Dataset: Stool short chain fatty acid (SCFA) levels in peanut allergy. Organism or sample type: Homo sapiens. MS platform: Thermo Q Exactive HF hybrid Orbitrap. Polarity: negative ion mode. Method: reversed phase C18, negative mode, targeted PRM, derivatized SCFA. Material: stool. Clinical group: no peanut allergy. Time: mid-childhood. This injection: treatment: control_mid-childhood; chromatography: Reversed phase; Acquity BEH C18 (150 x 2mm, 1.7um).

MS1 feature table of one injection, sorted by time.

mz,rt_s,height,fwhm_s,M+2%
189.921,486,1.7e4,3,-
401.926,486,1.2e4,4,-
180.930,486,9.7e3,3,-
248.919,486,9.2e3,2,-
308.126,486,7.6e3,2,-
285.085,487,2.2e4,3,-
171.102,487,9.7e3,3,-
363.870,487,9.0e3,2,-
220.913,487,8.3e3,1,-
202.986,487,8.0e3,2,-
163.897,487,2.4e4,3,-
215.869,487,2.1e4,2,-
248.068,487,1.8e4,2,-
160.975,487,1.7e4,4,-
207.837,487,1.2e4,2,-
388.875,487,1.0e4,2,-
236.104,487,8.6e3,1,-
309.871,487,8.2e3,2,-
165.894,487,7.6e3,2,-
152.925,487,6.5e3,1,-
436.878,487,1.4e4,4,-
417.117,487,1.1e4,2,-
199.002,487,6.8e3,2,-
252.997,487,1.1e4,2,-
196.922,487,9.6e3,2,-
351.902,487,7.9e3,2,-
224.922,487,7.4e3,2,-
164.046,487,7.0e3,2,-
168.920,487,6.3e3,2,-
177.952,487,6.0e3,2,-
247.924,488,1.8e4,4,-
266.924,488,1.6e4,4,-
228.126,488,1.5e4,2,-
317.057,488,1.4e4,3,-
190.947,488,9.9e3,3,-
273.924,488,9.3e3,2,-
320.904,488,8.4e3,3,-
456.862,488,7.4e3,1,-
165.019,488,7.3e3,2,-
323.910,488,7.0e3,2,-
187.934,488,5.7e3,2,-
366.931,488,5.6e3,2,-
194.966,488,5.5e3,1,-
209.920,488,5.4e3,1,-
265.109,488,2.3e4,3,-
301.919,488,1.8e4,5,-
241.883,488,1.5e4,3,-
180.041,488,1.3e4,3,-
376.905,488,1.2e4,3,-
298.157,488,1.0e4,3,-
333.895,488,8.4e3,1,-
207.919,488,7.8e3,2,-
273.919,488,7.8e3,2,-
267.107,488,7.7e3,2,-
292.129,488,7.6e3,2,-
214.892,488,6.8e3,2,-
157.086,488,5.7e3,2,-
321.943,488,5.4e3,2,-
162.982,488,5.0e3,1,-
253.955,488,2.4e4,5,-
307.857,488,1.5e4,3,-
327.975,488,1.3e4,3,-
390.875,488,1.2e4,2,-
233.947,488,1.2e4,3,-
287.906,488,9.1e3,2,-
321.192,488,8.5e3,3,-
309.857,488,8.5e3,3,-
154.898,488,8.1e3,3,-
259.910,488,2.0e4,4,-
369.862,488,1.4e4,2,-
469.914,488,8.4e3,3,-
312.936,488,8.3e3,3,-
210.937,489,1.3e4,2,-
246.965,489,1.2e4,3,-
413.890,489,1.1e4,4,-
458.863,489,9.5e3,2,-
356.941,489,8.4e3,2,-
294.886,489,1.2e4,3,-
427.989,489,2.6e4,5,-
286.970,489,1.6e4,4,-
168.030,489,1.5e4,5,-
174.996,489,2.3e4,23,-
453.229,489,2.3e4,3,-
264.063,489,2.2e4,3,-
317.004,489,2.0e4,6,-
316.143,489,1.6e4,3,-
204.967,489,1.5e4,6,-
224.504,489,1.3e4,2,-
252.904,490,2.6e4,39,-
323.085,490,2.2e4,4,-
225.572,490,1.6e4,2,-
154.995,490,2.6e4,1,-
420.013,490,1.9e4,2,-
159.979,490,1.8e4,5,-
379.922,490,1.8e4,5,-
337.890,490,1.2e4,5,-
209.112,490,2.1e4,4,-
248.900,490,2.0e4,8,-
452.219,490,1.8e4,2,-
329.155,490,1.8e4,5,-
488.895,490,1.8e4,5,-
164.928,490,1.3e4,4,-
232.944,491,2.2e4,3,-
309.140,491,2.5e4,5,-
351.970,491,2.1e4,6,-
181.931,491,1.9e4,66,-
173.081,491,1.6e4,5,-
150.982,491,1.5e4,7,-
180.929,491,1.1e4,9,-
174.998,491,2.4e4,2,-
174.914,491,2.4e4,9,-
363.140,491,1.9e4,2,-
334.912,491,1.9e4,5,-
288.937,491,1.7e4,4,-
401.926,492,1.9e4,63,-
154.990,492,1.9e4,2,-
317.952,492,2.4e4,70,-
484.181,492,1.9e4,2,-
162.019,492,1.5e4,4,-
197.940,492,1.4e4,20,-
256.955,493,2.2e4,61,-
233.947,493,1.6e4,7,-
176.817,493,1.3e4,12,-
201.113,493,1.6e4,8,-
181.015,493,1.2e4,4,-
171.102,493,9.1e3,40,-
318.980,493,8.2e3,2,-
283.947,493,7.1e3,4,-
244.986,494,1.7e4,60,-
199.936,494,1.5e4,2,-
265.890,494,1.4e4,60,-
210.983,494,1.2e4,1,-
411.894,494,1.1e4,3,-
323.002,494,1.1e4,2,-
272.955,494,8.0e3,6,-
482.878,494,8.0e3,2,-
157.050,494,7.5e3,60,-
411.856,494,5.7e3,16,-
182.977,494,2.1e4,61,-
413.890,494,1.3e4,2,-
494.121,494,9.1e3,2,-
255.922,494,8.8e3,8,-
316.888,494,8.1e3,30,-
189.053,494,7.4e3,8,-
216.967,494,5.2e3,19,-
194.057,494,2.0e4,59,-
279.955,494,1.3e4,23,-
240.911,494,1.3e4,60,-
177.952,494,4.8e3,3,-
250.145,494,1.1e4,19,-
162.893,494,1.0e4,20,-
154.898,494,1.0e4,57,-
194.988,494,7.4e3,2,-
234.158,494,6.7e3,51,-
316.875,494,6.0e3,33,-
193.050,494,5.0e3,2,-
197.076,495,2.5e4,69,-
197.923,495,7.6e3,60,-
156.895,495,5.9e3,37,-
207.878,495,5.8e3,30,-
158.015,495,5.3e3,2,-
168.920,495,4.9e3,1,-
300.919,495,4.6e3,2,-
247.924,495,2.1e4,61,-
226.918,495,1.9e4,60,-
294.886,495,9.8e3,60,-
389.892,495,7.1e3,58,-
159.893,495,5.3e3,12,-
436.878,495,1.7e4,62,-
294.985,495,1.0e4,2,-
430.862,495,8.0e3,59,-
190.888,495,6.6e3,6,-
274.961,495,6.4e3,2,-
460.858,495,4.9e3,27,-
227.967,495,4.8e3,4,-
160.892,495,4.6e3,6,-
182.988,496,1.1e4,20,-
205.012,496,6.4e3,29,-
280.939,496,5.6e3,6,-
181.917,496,9.0e3,30,-
445.112,496,7.9e3,2,-
160.841,496,5.3e3,4,-
183.913,496,5.1e3,2,-
235.993,496,4.7e3,3,-
392.847,496,4.7e3,2,-
403.879,496,1.3e4,55,-
174.998,496,7.9e3,3,-
366.931,496,6.9e3,46,-
226.928,496,6.3e3,35,-
489.872,496,6.2e3,8,-
278.971,496,5.7e3,13,-
355.894,496,5.6e3,6,-
236.979,496,5.2e3,12,-
380.923,496,5.1e3,11,-
248.891,496,4.8e3,8,-
294.985,497,9.3e3,4,-
322.161,497,7.8e3,4,-
356.925,497,4.5e3,3,-
180.923,497,2.0e4,20,-
427.859,497,1.9e4,62,-
